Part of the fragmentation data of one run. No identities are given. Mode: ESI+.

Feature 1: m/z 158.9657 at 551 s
strong (>30%): 90.9765
medium (5-30%): 102.0939
weak (<5%): 140.1416

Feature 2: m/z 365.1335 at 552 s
strong (>30%): 365.1358
medium (5-30%): 90.9781 158.9678 226.9501
weak (<5%): 103.0757 123.0422 124.0304 218.1659 221.0949 225.0786 227.9976 231.0785 235.0919 242.1328 280.9559 318.0910 361.7360 363.2138

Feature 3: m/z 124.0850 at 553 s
strong (>30%): 124.0872
weak (<5%): 83.0614

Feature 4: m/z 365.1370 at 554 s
strong (>30%): 365.1365
medium (5-30%): 90.9780 158.9647 226.9550
weak (<5%): 100.1144 108.9742 133.0324 148.0490 184.8896 233.0190 233.1152 248.9763 295.2289 305.2122 320.8483 324.0482 363.1837 363.2383

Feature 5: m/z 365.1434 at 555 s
strong (>30%): 90.9781 158.9663 295.1095
medium (5-30%): 113.0631 152.0034 157.0709 184.8876 196.9211 221.1001 226.9519 252.8739 255.0352 278.1100 282.8243 294.1132 308.1016 363.1749 363.2218

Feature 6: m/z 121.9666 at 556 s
strong (>30%): 121.9646
medium (5-30%): 80.9395

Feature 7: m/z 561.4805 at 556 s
strong (>30%): 559.3802 559.5172 561.4874
medium (5-30%): 111.1143 158.9681 226.9470 282.2760 310.3072 376.9704 444.2170 515.3024 536.1555 558.3745
weak (<5%): 90.9760 514.9540 520.7187 559.3107 559.8669

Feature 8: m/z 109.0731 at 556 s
strong (>30%): 109.0762
medium (5-30%): 96.7230

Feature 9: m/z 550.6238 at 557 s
strong (>30%): 550.6287
medium (5-30%): 87.0425 99.0775 111.1218 158.9635 195.9691 201.0146 205.1111 209.0754 209.1225 216.9228 226.9508 268.3023 269.3088 284.3033 297.3290 315.9586 414.9239

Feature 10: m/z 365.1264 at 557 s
strong (>30%): 90.9786 158.9613 226.9535
medium (5-30%): 82.9458 133.9790 175.1451 176.9720 184.8949 202.8896 223.0604 235.1188 246.0812 260.1280 293.1345 318.8852 319.0470 336.0749 363.1830

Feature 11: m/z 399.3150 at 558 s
strong (>30%): 399.3116
medium (5-30%): 164.0831 169.0327 184.8921 226.9457 230.9891 243.0706 255.0105 283.1127 303.1461 329.1676 331.2010 338.9827 342.7861 346.1841 396.4258 397.2204 397.2545

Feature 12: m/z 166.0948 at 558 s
strong (>30%): 124.0871 166.0982
medium (5-30%): 83.0622 125.0843 148.0839
weak (<5%): 84.0458 107.0591 121.0789 137.0974 140.0823 149.0889 150.0654

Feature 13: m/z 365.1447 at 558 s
strong (>30%): 90.9754 158.9667 159.9747 184.8963 226.9498 228.1612 263.0607 363.2057
medium (5-30%): 92.9854 171.1024 181.0797 182.8934 224.0972 243.0974 296.9975 321.9065 336.9600 362.9726

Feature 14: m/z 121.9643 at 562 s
strong (>30%): 121.9662
medium (5-30%): 93.0433 100.9495

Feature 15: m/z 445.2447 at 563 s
strong (>30%): 443.3370 445.2397
medium (5-30%): 90.9779 148.0067 195.9695 226.9481 252.8763 297.1137 305.2257 307.2471 315.1099 331.9388 387.1575 443.2235 443.2575 443.2962
weak (<5%): 302.8237 443.1832

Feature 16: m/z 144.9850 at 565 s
strong (>30%): 121.9664 144.9827
medium (5-30%): 131.9610
weak (<5%): 123.9647

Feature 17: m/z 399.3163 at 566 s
strong (>30%): 123.0058 165.0137 183.1056 211.0944 219.1244 225.0971 249.8763 255.0851 263.9362 267.1242 331.9337 337.1057 338.1713 343.1268 353.2319 390.4799 397.1876 397.2498

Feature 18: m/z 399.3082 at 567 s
strong (>30%): 399.3037
medium (5-30%): 80.9441 90.9806 104.0085 151.9978 184.8892 189.0582 191.0138 213.1105 221.1569 232.0658 284.8199 297.9504 299.1520 316.1079 366.2523 397.2242 397.2849

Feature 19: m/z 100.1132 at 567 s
strong (>30%): 83.0845 100.1131
medium (5-30%): 98.0726

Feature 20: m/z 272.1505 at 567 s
strong (>30%): 230.1388 272.1521
medium (5-30%): 148.0862 158.0611 162.0770 211.1689 213.0572 213.1068 214.1361 230.1769 231.1472 237.0542 243.1424 244.1534 254.9819 255.1298 270.1774 270.2830

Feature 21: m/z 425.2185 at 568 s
strong (>30%): 123.0827 125.0214 223.0966 251.0911 423.1963 423.2421 423.3405 425.2155
medium (5-30%): 167.1081 170.0987 198.9954 205.1276 208.9082 211.0676 237.0961 240.9142 252.8879 317.2128

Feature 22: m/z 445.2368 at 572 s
strong (>30%): 443.3367 445.2413
medium (5-30%): 165.0565 226.9468 241.2166 263.9547 331.9393 341.1931 443.2280 443.2721
weak (<5%): 101.0741 179.0753 296.0171 302.1809 319.0075 343.1588 388.2575 398.2147

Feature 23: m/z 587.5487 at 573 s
strong (>30%): 587.5503
medium (5-30%): 226.9503 474.3162 494.8948 584.0671 584.3547 584.3944 584.7263
weak (<5%): 211.0963 253.9314 276.0776 341.0118 352.8906 368.9455 475.3387 573.9896 585.0552 585.4807

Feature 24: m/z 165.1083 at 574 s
strong (>30%): 124.0871
medium (5-30%): 123.0810 125.0827 148.0860 149.0840
weak (<5%): 82.0644 84.0480 135.8658

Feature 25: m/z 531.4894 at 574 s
strong (>30%): 226.9516 531.4870
medium (5-30%): 90.9770 158.9664 315.9664 436.9458
weak (<5%): 152.9650 218.0905 228.1009 243.9474 263.9557 326.9393 337.1006 343.0047 362.9225 386.9617 455.8206 529.2689

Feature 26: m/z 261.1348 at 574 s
strong (>30%): 261.1331
medium (5-30%): 90.9751 107.9675 124.0861 158.9605 188.9086 191.8805 191.9050
weak (<5%): 164.1065 191.9339 202.0674 249.0865

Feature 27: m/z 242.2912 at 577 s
strong (>30%): 90.9718 107.9644 134.0970 135.0891 195.9707 197.1138 201.1050 201.1235 226.1802 240.0388

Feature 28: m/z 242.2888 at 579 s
strong (>30%): 87.9758 107.9647 125.9834 172.9836 195.9674 204.1054 213.9800 222.0530 226.2272

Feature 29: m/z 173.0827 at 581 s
strong (>30%): 173.0799
medium (5-30%): 130.0635

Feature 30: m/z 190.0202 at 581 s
strong (>30%): 104.0087
medium (5-30%): 87.9769 90.0311 103.0359 104.9807 105.0040 120.1033 122.0155 125.0715 131.0606 132.9874 146.0850 147.0123 147.9436 150.1149 162.0959 172.0871 177.0983

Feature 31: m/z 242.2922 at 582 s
strong (>30%): 85.1000 106.9516 160.0887 172.9757 173.0823 176.1184 182.0477 188.1055 194.0488 195.9768 200.1446 202.1194 212.1078

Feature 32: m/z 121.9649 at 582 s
strong (>30%): 121.9659 122.0970
medium (5-30%): 120.9912 121.0773 122.0749 122.1267

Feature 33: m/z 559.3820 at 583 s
strong (>30%): 559.3789
medium (5-30%): 87.0436 123.0358 169.1186 190.0135 226.9515 277.1407 287.0000 295.9056 328.1843 352.8072 444.0645 457.2766 515.3173 556.3597 556.3970 557.2884 557.3907

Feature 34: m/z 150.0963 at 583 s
strong (>30%): 82.9451 91.0548 93.0561 109.0769 111.0666

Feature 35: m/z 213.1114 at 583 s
strong (>30%): 213.1131
medium (5-30%): 89.0603 94.0659 153.0063 171.0926 184.0850 195.0290 195.1231

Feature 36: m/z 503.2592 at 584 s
strong (>30%): 80.9458 162.9967 181.0851 184.8891 191.0148 223.0900 226.9523 232.9970 233.0272 288.0475 341.0486 357.1540 361.1016 366.9685 443.2312 447.1871 501.3378 501.3817

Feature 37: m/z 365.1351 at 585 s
strong (>30%): 365.1374
medium (5-30%): 90.9780 158.9692 226.9496
weak (<5%): 139.1095 157.0150 163.0733 184.8894 220.9600 228.9498 229.0776 243.0953 294.1318 303.1924 305.2571 363.1176 363.1580 363.2134

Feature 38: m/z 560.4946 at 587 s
strong (>30%): 90.9780 101.0706 117.0846 135.1126 264.2677 282.2615 282.2865 295.8985 301.2006 337.0987 390.9585 458.2777 459.4084 515.3145 515.3842 516.3334 546.5410 557.2636

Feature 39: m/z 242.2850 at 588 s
strong (>30%): 242.2867
medium (5-30%): 96.0456 107.0647 133.9793 137.1338 187.9989 195.9710 200.1073
weak (<5%): 107.9684 175.9574 201.1255 213.1069 225.1442

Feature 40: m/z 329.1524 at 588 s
strong (>30%): 90.9767 158.9615 329.1556
medium (5-30%): 80.0196 92.9825 124.0852 149.0630 161.0240 165.1174 181.0837 197.0683 198.0853 207.1266 211.0460 256.1225 289.1415 327.1930 327.2359

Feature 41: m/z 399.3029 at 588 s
strong (>30%): 80.9471 87.9842 131.9468 137.0593 158.0369 184.8957 189.9767 195.9731 215.9991 226.9492 239.1518 251.1280 254.9823 297.1143 355.7455 357.1919 388.0043 397.1740

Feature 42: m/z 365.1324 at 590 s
strong (>30%): 90.9765 158.9633 226.9474
medium (5-30%): 100.8668 123.0415 131.0077 137.0539 159.9652 179.1026 209.1153 213.1652 240.9680 243.0677 282.9943 293.1725 305.1696 307.1602 363.2534

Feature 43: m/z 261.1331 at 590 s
strong (>30%): 261.1316
medium (5-30%): 90.9780 91.9819 126.0057 126.0265 158.9565 177.0565 189.0966
weak (<5%): 147.0870 167.0168 173.9825 203.1109 215.9953 219.1207 237.9897 259.1114

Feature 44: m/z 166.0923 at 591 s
strong (>30%): 124.0872
medium (5-30%): 125.0722 125.0882 148.0849
weak (<5%): 83.0609 107.0592 149.0719

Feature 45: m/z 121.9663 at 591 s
strong (>30%): 121.9677
medium (5-30%): 86.9677 105.0693

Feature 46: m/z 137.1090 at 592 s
strong (>30%): 137.1089
medium (5-30%): 107.0599 110.0690
weak (<5%): 80.9463 121.9683

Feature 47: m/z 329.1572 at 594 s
strong (>30%): 90.9778 329.1615
medium (5-30%): 124.0904 149.0567 155.9684 158.9572 165.1070 191.0098 197.0793 207.1055 213.0134 213.9829 230.1052 247.1301 283.1581 313.1818 327.1396 327.1822

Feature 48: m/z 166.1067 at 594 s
strong (>30%): 124.0872
medium (5-30%): 83.0616 84.0483 125.0848 148.0880
weak (<5%): 104.9881 108.0064 126.0717 149.0806 151.0206 156.9091

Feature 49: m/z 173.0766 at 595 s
strong (>30%): 173.0798
medium (5-30%): 130.0630

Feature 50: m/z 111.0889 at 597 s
strong (>30%): 111.0911
medium (5-30%): 97.0116

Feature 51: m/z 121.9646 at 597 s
strong (>30%): 121.9662
medium (5-30%): 107.1117

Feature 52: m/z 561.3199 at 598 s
strong (>30%): 559.3821 559.5167 561.3226
medium (5-30%): 152.9651 185.1187 226.9518 231.1327 264.2703 271.1192 285.8118 295.8987 303.9503 327.3566 353.1637 356.1056 362.9297 431.8748 559.2988

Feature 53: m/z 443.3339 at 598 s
strong (>30%): 443.3371
medium (5-30%): 101.0685 123.0105 163.1011 170.0243 190.0197 203.1294 213.9784 215.8518 226.9537 259.0048 259.0312 261.8198 333.1115 399.2397 400.9845 441.2141 441.3574

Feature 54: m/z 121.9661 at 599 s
strong (>30%): 121.9681 122.0959
medium (5-30%): 121.0763 122.0704

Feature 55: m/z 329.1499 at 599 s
strong (>30%): 90.9784 124.0857 148.0096 149.0516 158.9641 207.1242 283.1594 327.1379 327.1870
medium (5-30%): 87.9685 138.0604 163.0031 165.1189 177.0897 195.9705 255.1060 262.0809 327.3681

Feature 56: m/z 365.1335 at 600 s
strong (>30%): 365.1345
medium (5-30%): 90.9767 158.9615 226.9526 237.1181
weak (<5%): 109.1011 163.0756 163.0972 169.0327 173.0816 251.1339 295.1399 296.0739 297.1277 321.1686 323.9753 363.1758 363.2299

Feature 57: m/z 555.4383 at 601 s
strong (>30%): 327.2263 553.3473 555.4306
medium (5-30%): 184.8742 197.1149 204.1088 242.2883 273.1752 299.1988 328.2289 355.1944 372.0751 444.0327 552.6356 552.6616 553.2658 553.2925 553.8526

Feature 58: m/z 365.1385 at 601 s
strong (>30%): 365.1353
medium (5-30%): 90.9762 158.9642 226.9524
weak (<5%): 125.0903 135.1163 177.0604 217.0137 223.1054 243.0932 251.1276 293.1399 306.1517 309.1715 310.1347 347.1735 363.0302 363.2430

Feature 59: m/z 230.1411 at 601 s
strong (>30%): 230.1388
medium (5-30%): 80.9462 147.0128 148.0891 149.0721 171.0929 184.8913 184.9915 188.9079 190.1065 191.1352 212.1182 214.0887 214.1306

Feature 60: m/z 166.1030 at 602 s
strong (>30%): 124.0870
medium (5-30%): 83.0612 125.0876
weak (<5%): 84.0449 148.0811 149.0822

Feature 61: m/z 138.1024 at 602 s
strong (>30%): 138.1043
medium (5-30%): 83.0599 96.0548 126.9931
weak (<5%): 97.0757

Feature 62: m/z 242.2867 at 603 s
strong (>30%): 85.0997 107.9660 148.0842 158.1029 167.1066 172.9839 173.0946 173.9900 179.9748 185.0995 189.0993 195.9565 214.9828

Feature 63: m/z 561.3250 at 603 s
strong (>30%): 559.3736 559.5190 561.3263
medium (5-30%): 214.1289 264.2648 355.0399 357.9851 393.1927 457.2771 461.3101 468.3929 515.3191 515.3870 538.8614 557.2587 558.3654 558.4941 559.4781

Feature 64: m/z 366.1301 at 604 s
strong (>30%): 105.0066 123.0408 129.0922 131.1649 137.0953 164.0791 165.0574 179.0778 197.0522 209.1130 221.1105 227.9548 250.2650 251.1268 252.8710 255.0087 299.1444 309.1710

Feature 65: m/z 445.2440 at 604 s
strong (>30%): 443.3307 445.2380
medium (5-30%): 123.0420 165.0134 190.0218 307.2725 399.2384 443.2438 443.2927
weak (<5%): 145.0271 239.0927 243.0490 313.1594 340.8232 341.1971 389.1822 397.2514 412.6601

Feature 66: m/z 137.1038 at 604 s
strong (>30%): 137.1063
medium (5-30%): 96.0830 97.0497

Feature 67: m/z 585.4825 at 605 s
strong (>30%): 582.3689 582.8664 583.3771 585.4910
medium (5-30%): 81.0318 191.0086 197.0777 226.9486 239.0493 242.2868 253.0954 331.9476 559.3757 559.8728 582.3183 582.4607 583.2631 583.8963

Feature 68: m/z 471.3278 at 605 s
strong (>30%): 471.3279
medium (5-30%): 85.0999 111.1196 151.1132 154.0251 156.9916 165.0106 233.0298 257.0802 268.9359 285.9724 330.1425 336.2951 337.1084 339.2124 469.3131
weak (<5%): 168.0381 372.1747

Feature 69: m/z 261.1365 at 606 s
strong (>30%): 90.9793 91.9658 95.0443 105.0030 121.1021 126.0272 134.8534 176.0844
medium (5-30%): 165.1103 189.0147

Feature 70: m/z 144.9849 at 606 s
strong (>30%): 121.9663 144.9820
medium (5-30%): 131.9630
weak (<5%): 103.9602 123.9687

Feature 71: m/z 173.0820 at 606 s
strong (>30%): 173.0809
medium (5-30%): 133.0816 150.9698

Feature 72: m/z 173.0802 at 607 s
strong (>30%): 173.0801
medium (5-30%): 130.0599 160.1036
weak (<5%): 87.0907 133.0761

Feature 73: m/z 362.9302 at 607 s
strong (>30%): 90.9772 158.9633 226.9533 361.1481
medium (5-30%): 126.0263 179.0887 191.0926 205.0839 221.0310 227.0228 235.1136 263.1029 285.1425 293.1017 295.1320 305.1677 340.9985 361.1963

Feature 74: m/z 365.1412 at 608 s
strong (>30%): 365.1365
medium (5-30%): 90.9759 158.9648 226.9516 305.1695
weak (<5%): 99.0450 123.0402 143.0829 164.0830 197.0701 219.9930 236.9856 237.1111 281.1913 293.1264 297.1320 363.0970 363.2310

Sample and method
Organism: Homo sapiens
Acquired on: impact
Method: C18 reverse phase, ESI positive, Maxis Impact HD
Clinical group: healthy
Extract: ethanol-water (9:1)
Time: day 18
Material: feces
Title: Malawi Legume Study
